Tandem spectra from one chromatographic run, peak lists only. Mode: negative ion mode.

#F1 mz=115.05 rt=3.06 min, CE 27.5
# m/z;I(rel)
114.93;100
70.99;3
97.03;2
59.05;1

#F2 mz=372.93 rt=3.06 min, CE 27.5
# m/z;I(rel)
241.16;100
255.06;70
283.10;14
243.08;13
285.10;13
257.08;11
355.16;6
329.09;4
356.05;3
343.10;2

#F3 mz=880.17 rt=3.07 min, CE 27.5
# m/z;I(rel)
858.23;100
859.13;22
865.14;16
843.14;15
835.91;13
836.71;13
849.09;5
866.05;4
844.07;3
821.72;3

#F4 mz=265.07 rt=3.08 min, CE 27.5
# m/z;I(rel)
193.99;100
205.94;8
194.98;6
223.01;2
152.08;2
237.04;1
207.00;1

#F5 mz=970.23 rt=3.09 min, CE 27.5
# m/z;I(rel)
952.52;100
951.91;70
786.01;46
953.16;37
737.63;25
736.87;23
777.12;14
787.01;9
745.99;8
349.18;8

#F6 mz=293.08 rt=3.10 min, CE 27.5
# m/z;I(rel)
249.10;100
250.04;9

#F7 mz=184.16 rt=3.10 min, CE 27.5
# m/z;I(rel)
164.95;100
138.98;59
139.94;45
89.03;42
141.12;31
108.89;29
167.01;22
165.95;18
101.09;18
125.09;17

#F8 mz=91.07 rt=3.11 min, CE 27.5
# m/z;I(rel)
90.94;100
71.05;9
58.97;6
88.95;3

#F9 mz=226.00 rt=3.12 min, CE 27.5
# m/z;I(rel)
180.93;100
182.09;40
183.02;4
83.02;2
207.15;2
198.02;2
125.03;1

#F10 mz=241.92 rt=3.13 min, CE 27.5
# m/z;I(rel)
224.92;100

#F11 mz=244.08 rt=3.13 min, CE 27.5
# m/z;I(rel)
226.99;100
226.14;12
227.88;3

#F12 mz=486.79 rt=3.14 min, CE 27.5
# m/z;I(rel)
241.96;100
243.96;81
242.93;11
227.04;6
225.03;6

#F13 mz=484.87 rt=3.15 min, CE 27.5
# m/z;I(rel)
242.08;100
225.00;4

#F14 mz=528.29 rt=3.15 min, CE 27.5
# m/z;I(rel)
366.09;100
334.12;27
367.25;17
508.93;12
300.21;6
335.21;6
510.03;5
390.15;4
511.04;3
244.03;2

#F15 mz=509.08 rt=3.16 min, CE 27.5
# m/z;I(rel)
241.95;100
243.96;93
224.94;18
243.00;18
227.05;18
244.96;8
225.92;4
265.13;2
263.10;2
491.37;2

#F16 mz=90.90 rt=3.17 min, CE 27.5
# m/z;I(rel)
90.94;100
71.02;9
59.04;5
89.03;2

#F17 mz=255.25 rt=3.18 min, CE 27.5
# m/z;I(rel)
255.34;100
211.33;69
237.24;52
236.60;48
210.12;48
237.94;35
212.20;34
225.56;26
198.18;17
227.99;16

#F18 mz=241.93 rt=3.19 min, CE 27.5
# m/z;I(rel)
224.91;100
226.07;4
223.07;2
197.07;2

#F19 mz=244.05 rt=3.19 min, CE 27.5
# m/z;I(rel)
226.90;100
226.27;19
228.04;9
225.29;7
198.98;4
200.08;2
201.04;2
72.03;1
73.93;1

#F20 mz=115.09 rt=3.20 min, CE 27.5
# m/z;I(rel)
114.97;100
70.81;3
96.88;1

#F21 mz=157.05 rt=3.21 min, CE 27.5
# m/z;I(rel)
156.98;100
113.03;7
139.10;5
111.06;1
100.87;1
129.05;1
128.07;1

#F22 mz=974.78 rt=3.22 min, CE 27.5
# m/z;I(rel)
953.05;100
952.42;99
930.90;53
953.74;51
959.59;31
937.75;23
956.58;22
943.38;21
944.38;18
931.80;18

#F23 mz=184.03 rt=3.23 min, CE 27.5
# m/z;I(rel)
139.02;100
165.00;92
89.03;38
108.90;32
141.01;28
100.84;25
139.94;22
124.74;16
167.13;14
165.98;11

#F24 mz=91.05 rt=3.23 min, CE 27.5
# m/z;I(rel)
90.94;100
70.96;6
88.98;4
59.02;3

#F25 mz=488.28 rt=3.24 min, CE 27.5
# m/z;I(rel)
408.19;100
409.17;23
406.18;10
376.24;8
469.21;4
470.07;3
488.27;2
470.99;2
443.49;2
444.19;1

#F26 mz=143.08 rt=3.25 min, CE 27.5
# m/z;I(rel)
143.08;100
125.07;6
99.06;3
114.99;2
98.44;1
58.84;1
103.04;1
99.87;1
80.92;1

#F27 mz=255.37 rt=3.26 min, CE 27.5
# m/z;I(rel)
221.96;100
236.87;64
255.18;33
211.11;24
183.11;23
236.10;20
226.23;15
180.99;12
237.72;12
192.05;11

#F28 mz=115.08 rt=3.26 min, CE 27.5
# m/z;I(rel)
114.98;100
70.91;4
97.05;1

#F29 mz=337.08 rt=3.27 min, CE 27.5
# m/z;I(rel)
293.12;100
294.19;5

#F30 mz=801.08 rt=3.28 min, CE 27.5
# m/z;I(rel)
690.08;100
690.95;8
779.21;1
668.47;1

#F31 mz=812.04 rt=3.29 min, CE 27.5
# m/z;I(rel)
701.06;100
679.02;24
701.93;15
793.10;3
679.82;2
789.76;2
794.02;1
758.82;1
743.35;1
766.47;1

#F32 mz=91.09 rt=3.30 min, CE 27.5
# m/z;I(rel)
91.02;100
70.90;8
58.95;6
88.96;4
61.05;1

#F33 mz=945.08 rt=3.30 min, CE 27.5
# m/z;I(rel)
829.35;100
934.21;64
830.38;41
926.20;34
935.18;27
912.69;16
831.45;16
667.43;15
668.27;15
923.07;14

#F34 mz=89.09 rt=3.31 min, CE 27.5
# m/z;I(rel)
89.02;100
88.02;11

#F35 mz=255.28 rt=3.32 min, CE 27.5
# m/z;I(rel)
211.03;100
237.22;27
236.62;18
212.10;17
180.18;15
255.36;10
73.98;10
131.04;9
238.14;8
193.86;6

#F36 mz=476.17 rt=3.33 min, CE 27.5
# m/z;I(rel)
281.01;100
282.09;6
194.02;3

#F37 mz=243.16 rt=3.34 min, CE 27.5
# m/z;I(rel)
225.02;100
199.05;59
200.06;43
227.06;25
181.16;24
183.00;15
226.11;15
73.93;13
131.05;10
168.05;8

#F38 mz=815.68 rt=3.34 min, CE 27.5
# m/z;I(rel)
798.11;100
806.56;25
798.95;19
699.17;6
707.77;3
708.38;3
805.88;2
690.36;2
807.53;2
771.28;2

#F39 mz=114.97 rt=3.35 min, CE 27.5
# m/z;I(rel)
115.00;100
71.02;3
96.91;2
59.11;1

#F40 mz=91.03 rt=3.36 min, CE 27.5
# m/z;I(rel)
90.87;100
59.05;5
70.95;5
88.94;3

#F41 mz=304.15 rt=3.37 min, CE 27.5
# m/z;I(rel)
260.10;100
226.07;2
98.98;2
172.94;2
184.06;2
125.92;2
160.05;1

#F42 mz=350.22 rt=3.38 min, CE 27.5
# m/z;I(rel)
263.05;100
245.02;19
211.06;11
264.14;3
332.27;2
331.47;1
307.22;1

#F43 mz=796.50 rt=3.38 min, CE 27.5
# m/z;I(rel)
752.38;100
784.57;94
779.14;38
785.24;23
746.51;9
753.19;6
709.47;4
771.00;2
772.65;2
700.78;2

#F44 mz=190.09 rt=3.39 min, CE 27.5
# m/z;I(rel)
146.89;100
190.03;34
174.98;14
147.97;11
145.99;3
171.07;2
163.19;2
145.02;2
176.11;1
162.11;1

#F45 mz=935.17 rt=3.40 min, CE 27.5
# m/z;I(rel)
637.28;100
539.22;98
916.88;48
926.04;48
619.14;44
540.34;41
638.31;25
917.87;24
904.04;10
557.16;9

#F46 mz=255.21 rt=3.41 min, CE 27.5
# m/z;I(rel)
237.09;100
193.09;78
238.29;12
194.07;10
154.06;8
211.22;7
255.18;6
210.26;2
240.26;2
124.06;2

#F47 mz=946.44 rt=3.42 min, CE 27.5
# m/z;I(rel)
659.28;100
660.41;34
561.34;31
934.33;13
937.02;11
922.47;11
928.65;11
808.58;11
539.26;10
562.21;9

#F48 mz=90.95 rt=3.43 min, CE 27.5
# m/z;I(rel)
91.08;100
70.98;7
59.00;6
88.84;4

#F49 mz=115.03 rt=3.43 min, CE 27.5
# m/z;I(rel)
114.97;100
70.94;6
96.93;1

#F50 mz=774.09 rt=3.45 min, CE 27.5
# m/z;I(rel)
714.22;100
758.69;72
663.32;51
718.54;40
717.15;39
709.72;27
760.84;24
710.51;21
663.94;19
703.41;16

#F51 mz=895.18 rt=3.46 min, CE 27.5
# m/z;I(rel)
865.19;100
871.22;90
879.87;64
880.49;43
850.22;25
856.57;14
855.90;14
872.03;10
877.08;10
862.16;7

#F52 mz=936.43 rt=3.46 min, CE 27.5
# m/z;I(rel)
905.79;100
919.76;23
918.79;17
925.73;14
913.32;12
917.49;11
916.56;10
539.14;9
913.97;7
742.40;6

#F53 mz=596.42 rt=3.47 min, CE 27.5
# m/z;I(rel)
576.62;100
586.37;36
580.56;31
566.59;18
570.60;9
574.42;2
556.47;2
560.56;2
530.58;1
584.45;1

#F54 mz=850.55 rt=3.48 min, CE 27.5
# m/z;I(rel)
739.39;100
740.11;86
627.26;8
628.43;2
831.85;2
834.82;2
816.69;2
759.34;1
708.59;1
778.10;1

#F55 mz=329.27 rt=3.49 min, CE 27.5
# m/z;I(rel)
271.20;100
311.19;34
272.14;17
253.17;6
312.23;6
285.28;5
267.24;3
254.08;2
293.27;1
286.33;1

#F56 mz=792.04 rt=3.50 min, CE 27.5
# m/z;I(rel)
779.89;100
747.78;77
774.71;53
780.69;47
748.48;7
773.92;5
741.88;5
700.21;3
783.18;2
699.25;2

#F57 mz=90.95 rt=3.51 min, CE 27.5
# m/z;I(rel)
90.92;100
71.01;8
59.02;6
88.97;3

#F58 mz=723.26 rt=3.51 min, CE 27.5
# m/z;I(rel)
707.93;100
703.34;11
707.29;8
712.12;7
689.15;5
696.88;5
711.02;4
703.99;3
702.71;2
709.89;2

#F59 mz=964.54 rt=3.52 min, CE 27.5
# m/z;I(rel)
944.02;100
949.91;53
938.09;12
717.12;10
943.35;10
953.01;10
952.24;7
938.84;5
947.10;4
948.97;2

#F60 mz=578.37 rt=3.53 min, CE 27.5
# m/z;I(rel)
566.21;100
483.74;27
562.57;17
569.49;11
565.52;10
477.93;9
567.47;5
471.95;2
459.37;2
563.41;2

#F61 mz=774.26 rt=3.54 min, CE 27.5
# m/z;I(rel)
758.65;100
754.14;16
762.97;9
754.89;5
717.18;5
726.09;5
760.92;4
759.97;2
757.85;2
689.18;1

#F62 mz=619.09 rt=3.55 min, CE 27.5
# m/z;I(rel)
606.71;100
603.31;26
610.11;9
483.78;9
477.73;6
473.73;3
478.44;3
484.48;2
596.56;2
561.84;2

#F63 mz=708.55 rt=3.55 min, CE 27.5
# m/z;I(rel)
693.50;100
678.49;55
684.43;46
685.15;19
669.36;9
679.37;9
694.46;7
487.30;7
690.40;6
675.61;5

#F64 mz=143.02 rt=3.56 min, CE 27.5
# m/z;I(rel)
143.07;100
124.99;3
99.04;2
113.08;1
114.99;1

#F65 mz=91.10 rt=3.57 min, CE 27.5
# m/z;I(rel)
91.05;100
70.95;8
58.98;5
88.89;3

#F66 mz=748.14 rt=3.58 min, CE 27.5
# m/z;I(rel)
714.51;100
703.45;79
732.44;61
736.79;23
704.14;15
689.17;14
733.18;14
709.88;12
667.04;9
713.87;9

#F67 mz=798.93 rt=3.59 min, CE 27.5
# m/z;I(rel)
765.32;100
754.40;61
783.35;22
787.71;19
761.16;12
775.58;10
764.70;8
766.42;8
749.76;6
776.44;4

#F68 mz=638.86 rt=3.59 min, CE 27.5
# m/z;I(rel)
603.36;100
626.61;62
516.97;33
612.09;31
629.99;16
526.87;7
472.07;7
622.75;6
628.86;6
617.94;5

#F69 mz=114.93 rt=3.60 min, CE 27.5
# m/z;I(rel)
114.98;100
70.94;5
96.99;2
87.08;1

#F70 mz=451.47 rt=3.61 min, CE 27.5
# m/z;I(rel)
225.19;100
433.32;51
367.25;15
434.32;12
226.23;10
351.20;4
333.21;3
368.30;3
309.20;2
324.27;1

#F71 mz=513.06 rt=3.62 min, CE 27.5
# m/z;I(rel)
451.45;100
495.43;11
494.34;3
481.35;3
496.35;2
468.09;2
470.37;2
397.97;2
452.36;2
509.64;1

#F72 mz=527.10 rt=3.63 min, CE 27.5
# m/z;I(rel)
451.42;100
508.02;21
509.27;18
483.53;14
484.23;10
482.18;9
436.54;8
495.54;7
479.16;7
385.89;7

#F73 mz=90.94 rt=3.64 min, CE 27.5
# m/z;I(rel)
90.91;100
70.92;7
89.03;4
59.06;4

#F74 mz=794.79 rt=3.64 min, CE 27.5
# m/z;I(rel)
785.38;100
786.08;96
776.70;21
742.35;7
740.56;6
777.60;5
743.43;4
718.06;3
717.18;3
780.58;3

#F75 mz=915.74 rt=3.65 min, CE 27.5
# m/z;I(rel)
906.77;100
907.70;19
898.34;11
897.42;7
871.55;4
375.14;3
803.54;2
723.78;1
802.77;1
881.90;1

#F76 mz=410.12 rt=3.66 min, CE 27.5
# m/z;I(rel)
392.26;100
281.08;56
263.10;53
128.01;31
393.27;12
219.12;10
282.25;9
264.17;7
367.20;5
348.36;5

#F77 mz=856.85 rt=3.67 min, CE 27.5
# m/z;I(rel)
797.14;100
792.94;29
801.42;22
717.07;11
746.67;8
802.13;6
708.38;5
726.16;4
838.45;4
483.37;3

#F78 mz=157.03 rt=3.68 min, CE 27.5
# m/z;I(rel)
157.11;100
113.01;16
139.05;7
94.66;2
111.04;1
98.87;1
128.90;1
123.00;1
127.91;1
125.92;1

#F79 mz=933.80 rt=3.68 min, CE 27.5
# m/z;I(rel)
710.16;100
709.32;19
682.02;18
711.06;17
924.79;14
681.42;14
767.60;11
701.15;8
591.34;7
833.87;7

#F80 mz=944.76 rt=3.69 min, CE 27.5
# m/z;I(rel)
721.06;100
692.60;23
721.95;21
778.59;13
831.80;12
845.10;10
779.58;10
613.57;8
832.83;8
542.27;6

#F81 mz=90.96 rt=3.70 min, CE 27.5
# m/z;I(rel)
90.86;100
70.99;9
58.96;6
88.91;5

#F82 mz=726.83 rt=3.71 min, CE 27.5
# m/z;I(rel)
711.32;100
706.74;21
695.96;11
715.76;5
708.65;5
707.75;5
483.84;5
696.72;5
713.17;5
700.25;4

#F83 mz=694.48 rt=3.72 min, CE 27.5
# m/z;I(rel)
683.60;100
672.53;13
678.84;3
682.97;3
668.45;1

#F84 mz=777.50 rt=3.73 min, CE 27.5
# m/z;I(rel)
762.10;100
757.61;18
726.14;12
717.06;10
764.08;8
760.60;4
762.98;4
766.36;3
708.92;3
726.89;3

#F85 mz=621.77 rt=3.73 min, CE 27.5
# m/z;I(rel)
609.42;100
477.72;21
483.78;20
545.96;14
605.76;11
610.32;6
473.95;5
531.68;4
546.60;3
601.09;3

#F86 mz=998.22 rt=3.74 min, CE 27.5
# m/z;I(rel)
774.18;100
745.65;32
775.16;24
988.41;16
979.75;12
746.48;12
719.39;11
710.00;10
765.08;9
822.67;8

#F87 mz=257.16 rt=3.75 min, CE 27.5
# m/z;I(rel)
239.09;100
195.13;51
240.27;12
196.24;5
213.11;1

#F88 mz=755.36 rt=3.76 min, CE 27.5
# m/z;I(rel)
739.82;100
744.30;13
735.23;8
717.04;5
732.21;5
735.91;4
739.19;3
731.14;3
726.60;2

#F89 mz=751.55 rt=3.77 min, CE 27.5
# m/z;I(rel)
735.99;100
717.77;83
706.91;53
696.01;48
718.42;27
731.70;25
517.03;23
702.58;21
740.46;18
739.57;17

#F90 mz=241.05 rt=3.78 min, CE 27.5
# m/z;I(rel)
198.00;100
199.11;13
241.14;4
225.08;3
208.93;1
224.04;1
223.06;1

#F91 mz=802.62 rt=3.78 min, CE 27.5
# m/z;I(rel)
768.80;100
758.10;50
786.46;32
775.55;31
757.41;17
764.20;17
779.87;17
791.41;13
787.22;12
708.56;10

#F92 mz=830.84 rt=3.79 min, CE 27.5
# m/z;I(rel)
786.29;100
797.24;93
815.13;68
819.79;24
798.15;19
815.95;18
787.04;11
811.53;9
792.51;7
774.18;4

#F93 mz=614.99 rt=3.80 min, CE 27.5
# m/z;I(rel)
581.67;100
599.44;47
603.77;11
570.60;8
600.13;7
423.38;7
601.42;6
594.82;5
576.87;4
577.71;4

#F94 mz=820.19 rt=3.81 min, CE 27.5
# m/z;I(rel)
775.81;100
808.27;26
487.43;17
702.13;17
801.76;14
769.58;11
724.15;10
807.65;10
802.54;8
793.21;6

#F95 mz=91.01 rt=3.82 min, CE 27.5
# m/z;I(rel)
90.93;100
71.00;7
58.98;5
88.98;4

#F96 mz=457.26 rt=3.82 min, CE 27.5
# m/z;I(rel)
345.14;100
377.18;94
375.19;60
346.17;23
313.18;23
378.13;23
376.40;21
343.18;20
344.34;10
311.09;7

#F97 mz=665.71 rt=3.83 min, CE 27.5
# m/z;I(rel)
632.52;100
652.33;7
628.03;6
649.32;4
600.16;3
653.36;3
487.34;3
654.16;2
636.78;2
472.28;2

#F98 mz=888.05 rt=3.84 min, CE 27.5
# m/z;I(rel)
843.41;100
875.58;40
869.71;36
825.66;32
837.47;17
844.27;16
876.24;15
870.61;14
487.18;13
865.60;11

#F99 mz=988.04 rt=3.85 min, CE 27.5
# m/z;I(rel)
792.69;100
764.14;76
876.21;24
728.62;23
765.07;23
757.13;22
887.75;18
793.45;12
756.15;12
791.71;11

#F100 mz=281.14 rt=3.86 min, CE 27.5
# m/z;I(rel)
224.04;100
263.08;24
219.12;15
225.08;10
237.24;4
207.02;3
264.17;3
220.15;2
111.19;2
125.04;2

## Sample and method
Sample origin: Rattus norvegicus
Instrument: Thermo Q Exactive Orbitrap
Preparation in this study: Brain hemisphere flash frozen in liquid nitrogen; reversed phase ACE Excel 2 C18-PFP column (100 x 2.1 mm, 2 um); Thermo Q Exactive Orbitrap, positive and negative modes.
Method: negative mode, reversed phase C18-PFP
Material: brain tissue
Sample: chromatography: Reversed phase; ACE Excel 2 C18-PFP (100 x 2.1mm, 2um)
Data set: Cocaine administration and withdrawal
